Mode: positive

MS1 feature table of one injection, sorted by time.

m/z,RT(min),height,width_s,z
135.951,0.12,1.6e1,10,-
112.960,0.18,1.6e1,5,-
186.962,0.19,3.6e1,11,-
241.893,0.19,2.3e1,12,-
186.959,0.27,2.9e1,4,-
117.940,0.29,2.8e1,13,-
145.936,0.31,3.6e1,16,-
142.963,0.32,1.7e1,6,-
145.931,0.34,2.4e1,4,-
143.964,0.36,3.1e1,17,-
158.003,0.38,1.7e1,6,-
128.955,0.39,5.0e1,31,-
118.946,0.41,1.9e1,7,-
258.890,0.46,1.6e1,6,-
145.940,0.52,3.2e1,5,-
186.967,0.56,2.0e1,6,-
186.962,0.59,3.0e1,12,-
143.966,0.64,2.8e1,12,-
139.971,0.65,1.8e1,4,-
146.170,0.69,3.5e1,4,-
100.027,0.70,6.3e1,5,-
557.860,0.70,6.1e1,3,-
327.901,0.70,4.2e1,4,-
354.939,0.70,3.1e1,3,-
713.812,0.70,2.8e1,3,-
839.852,0.70,2.7e1,3,-
559.863,0.70,2.6e1,3,-
755.853,0.71,7.3e1,3,-
296.948,0.71,7.1e1,4,-
496.907,0.71,6.9e1,3,-
611.893,0.71,6.5e1,4,-
452.906,0.71,6.5e1,3,-
498.914,0.71,6.0e1,4,-
497.916,0.71,5.8e1,4,-
869.844,0.71,5.8e1,2,-
871.814,0.71,5.1e1,3,-
110.267,0.71,4.8e1,3,-
583.901,0.71,4.7e1,3,-
105.007,0.71,4.5e1,5,-
133.002,0.71,4.1e1,4,-
615.867,0.71,4.1e1,4,-
585.901,0.71,3.5e1,3,-
454.897,0.71,3.5e1,4,-
872.830,0.71,3.3e1,4,-
115.992,0.71,3.2e1,3,-
156.019,0.71,3.2e1,3,-
116.990,0.71,2.9e1,4,-
567.853,0.71,2.8e1,3,-
985.802,0.71,2.6e1,3,-
681.838,0.71,2.3e1,2,-
843.846,0.71,2.3e1,3,-
1014.782,0.71,2.0e1,3,-
842.845,0.71,1.9e1,3,-
1099.793,0.71,1.8e1,3,-
754.865,0.72,6.2e1,4,-
416.878,0.72,5.5e1,3,-
445.841,0.72,5.1e1,4,-
757.850,0.72,4.5e1,3,-
558.853,0.72,4.2e1,4,-
483.862,0.72,3.6e1,4,-
265.935,0.72,3.2e1,4,-
484.859,0.72,2.8e1,3,-
152.039,0.72,2.4e1,3,-
884.314,0.72,1.8e1,3,-
536.889,0.72,1.8e1,3,-
485.846,0.72,1.8e1,3,-
702.793,0.73,5.4e1,4,-
753.872,0.73,3.8e1,4,-
130.022,0.73,3.4e1,2,-
232.930,0.73,2.9e1,4,-
271.956,0.73,2.8e1,4,-
530.860,0.73,2.2e1,3,-
441.882,0.74,6.6e1,4,-
586.894,0.74,3.0e1,3,-
473.830,0.74,1.7e1,3,-
348.783,0.84,6.6e1,3,-
133.065,0.84,4.2e1,3,-
120.069,0.85,5.6e1,4,-
298.998,0.85,3.4e1,2,-
336.954,0.85,3.5e1,4,-
510.803,0.85,2.1e1,3,-
177.067,0.86,6.2e1,3,-
131.056,0.86,5.3e1,3,-
472.863,0.86,5.1e1,4,-
221.033,0.86,2.1e1,4,-
203.056,0.87,7.6e1,3,-
252.981,0.87,5.9e1,3,-
591.055,0.89,3.2e1,2,-
134.050,0.92,5.5e1,4,-
708.229,0.92,5.4e1,4,-
351.071,0.92,2.7e1,3,-
867.789,0.92,2.6e1,3,-
603.147,0.92,2.3e1,3,-
441.106,0.93,6.6e1,3,-
152.061,0.93,5.7e1,2,-
885.257,0.93,5.7e1,2,-
1750.563,0.93,5.7e1,2,-
1049.333,0.93,4.5e1,3,-
109.031,0.93,3.5e1,3,-
115.042,0.93,2.2e1,5,-
725.199,0.94,7.1e1,3,-
673.182,0.94,6.6e1,3,-
462.196,0.94,5.4e1,3,-
381.554,0.94,5.0e1,3,-
820.262,0.94,4.8e1,3,-
541.143,0.94,4.2e1,2,-
1407.936,0.94,3.7e1,4,-
204.097,0.94,2.9e1,4,-
397.049,0.95,2.5e1,8,-
396.041,0.96,5.1e1,12,-
776.115,0.96,4.5e1,2,-
805.184,0.96,3.5e1,8,-
836.138,0.96,3.1e1,5,-
499.120,0.96,2.9e1,6,-
1543.339,0.96,2.3e1,3,-
157.019,0.97,2.3e1,3,-
280.952,0.98,6.9e1,4,-
585.109,0.98,4.7e1,4,-
501.040,0.98,4.0e1,5,-
601.085,1.00,1.9e1,6,-
143.039,1.01,1.6e1,5,-
134.046,1.01,3.2e1,6,-
174.895,1.01,2.1e1,6,-
874.091,1.03,2.1e1,4,-
495.021,1.04,3.8e1,6,-
837.137,1.04,2.5e1,4,-
455.107,1.04,2.3e1,4,-
576.111,1.04,1.8e1,4,-
325.126,1.04,1.8e1,5,-
433.024,1.04,1.6e1,9,-
127.041,1.06,3.4e1,6,-
275.997,1.07,4.2e1,5,-
210.946,1.10,1.7e1,4,-
157.017,1.12,3.1e1,7,-
141.963,1.12,2.0e1,5,-
277.979,1.13,7.2e1,5,-
291.026,1.13,2.0e1,6,-
324.985,1.13,1.8e1,3,-
322.971,1.14,3.7e1,7,-
205.953,1.14,2.8e1,5,-
322.977,1.15,4.1e1,3,-
361.971,1.15,3.0e1,3,-
393.989,1.17,1.7e1,3,-
362.999,1.18,3.0e1,6,-
147.078,1.18,2.2e1,3,-
543.140,1.20,6.1e1,7,-
543.132,1.21,5.9e1,5,-
123.047,1.21,2.4e1,6,-
113.966,1.21,1.9e1,21,-
276.123,1.23,6.9e1,4,-
141.963,1.24,3.5e1,15,-
276.000,1.26,1.7e1,6,-
130.971,1.27,2.0e1,6,-
396.043,1.27,1.8e1,7,-
277.109,1.29,7.0e1,2,-
514.131,1.29,2.3e1,3,-
543.118,1.30,2.7e1,3,-
460.204,1.30,2.4e1,5,-
152.061,1.31,6.1e1,5,1
201.959,1.31,1.9e1,4,-
136.064,1.33,5.7e1,3,-
161.095,1.33,5.5e1,2,-
308.092,1.33,3.6e1,3,-
124.045,1.33,3.0e1,3,-
365.099,1.33,2.9e1,4,-
128.952,1.34,2.0e1,7,-
147.036,1.34,1.6e1,4,-
393.990,1.35,5.0e1,5,-
185.011,1.35,5.0e1,6,-
263.963,1.35,2.4e1,6,-
230.998,1.37,4.0e1,9,-
215.021,1.37,2.5e1,4,-
158.965,1.39,2.0e1,9,-
435.961,1.40,2.6e1,5,-
134.046,1.40,1.7e1,6,-
420.985,1.40,2.2e1,3,-
175.030,1.41,3.2e1,6,-
287.980,1.41,2.5e1,5,-
128.955,1.41,2.1e1,8,-
104.055,1.42,3.5e1,6,-
401.954,1.42,3.0e1,6,-
419.968,1.43,5.7e1,8,-
145.015,1.43,2.0e1,5,-
158.968,1.44,2.3e1,6,-
417.959,1.44,1.6e1,4,-
453.971,1.45,3.0e1,3,-
450.991,1.45,3.1e1,4,-
392.977,1.45,1.6e1,4,-
227.019,1.48,6.4e1,4,-
123.008,1.48,2.1e1,6,-
463.986,1.48,1.7e1,6,-
227.022,1.49,6.9e1,6,-
125.026,1.49,6.5e1,4,1
461.979,1.49,3.3e1,3,-
452.985,1.49,2.2e1,6,-
454.983,1.49,1.7e1,7,-
182.090,1.49,1.6e1,5,-
143.038,1.50,6.7e1,6,-
450.982,1.50,6.5e1,5,-
141.021,1.50,6.4e1,6,-
